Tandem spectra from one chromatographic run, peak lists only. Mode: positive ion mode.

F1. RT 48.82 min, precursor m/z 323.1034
<mass>263.0815 281.0921 309.0869 323.1027</mass>
<ab>89 91 100 29</ab>

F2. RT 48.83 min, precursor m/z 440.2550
<mass>65.9617 161.0712 163.0865 175.0868 177.0661 201.0663 250.1813 394.2530 402.7254 412.2606 422.2450 440.2549</mass>
<ab>1 4 5 51 5 13 6 1 1 9 2 100</ab>

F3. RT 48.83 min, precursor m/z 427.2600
<mass>161.0705 175.0867 176.0903 177.0658 178.0695 206.1908 207.1934 232.2061 233.2095 234.1854 235.1889 364.2467 377.2442 381.2737 382.2589 395.2526 409.2682 410.2532</mass>
<ab>8 100 36 42 17 8 11 33 51 10 15 5 8 18 6 51 94 22</ab>

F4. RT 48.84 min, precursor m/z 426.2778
<mass>161.0710 175.0867 177.0659 189.0656 206.1903 224.2017 232.2059 234.1853 363.2428 366.2538 376.2418 380.2692 381.2549 391.2382 394.2490 408.2644 409.2489 426.2752</mass>
<ab>3 20 12 2 3 1 17 4 1 1 2 6 2 1 10 20 6 100</ab>

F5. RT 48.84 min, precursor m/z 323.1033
<mass>263.0815 281.0921 309.0869 323.1025</mass>
<ab>87 89 100 31</ab>

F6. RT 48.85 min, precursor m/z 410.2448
<mass>170.0714 392.2335 410.2446</mass>
<ab>100 56 22</ab>

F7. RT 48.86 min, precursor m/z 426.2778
<mass>161.0713 175.0867 176.0708 177.0659 189.0664 206.1904 232.2059 234.1857 250.2167 363.2430 366.2543 376.2380 380.2703 381.2540 394.2489 408.2646 409.2481 426.2753</mass>
<ab>3 21 1 12 1 3 16 5 1 1 1 2 5 2 9 21 6 100</ab>

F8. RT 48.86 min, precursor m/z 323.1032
<mass>263.0815 281.0921 309.0869 323.1026</mass>
<ab>82 82 100 28</ab>

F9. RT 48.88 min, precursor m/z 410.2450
<mass>170.0714 364.2387 392.2332 410.2443</mass>
<ab>100 2 57 21</ab>

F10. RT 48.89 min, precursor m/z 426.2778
<mass>161.0711 175.0868 177.0659 189.0664 196.2063 206.1908 224.2017 232.2061 234.1851 250.2166 363.2433 376.2383 380.2701 381.2536 394.2488 408.2646 409.2492 426.2755</mass>
<ab>2 22 12 1 1 3 1 18 5 2 1 2 5 1 10 21 5 100</ab>

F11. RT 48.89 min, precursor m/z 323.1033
<mass>263.0816 281.0921 309.0869 323.1027</mass>
<ab>90 93 100 27</ab>

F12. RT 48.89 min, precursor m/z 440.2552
<mass>104.9816 124.0400 137.1279 161.0710 163.0869 175.0868 177.0660 180.1751 201.0661 210.1853 219.0766 250.1803 394.2508 408.2300 412.2600 422.2445 423.2302 440.2550</mass>
<ab>1 1 1 3 4 49 4 1 11 2 1 7 1 2 7 2 1 100</ab>

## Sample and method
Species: Streptomyces coelicolor
Mass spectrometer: Diones UltiMate 3000
Preparation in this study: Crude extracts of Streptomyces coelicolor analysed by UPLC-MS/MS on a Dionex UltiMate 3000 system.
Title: Streptomyces data August 2019
Accession: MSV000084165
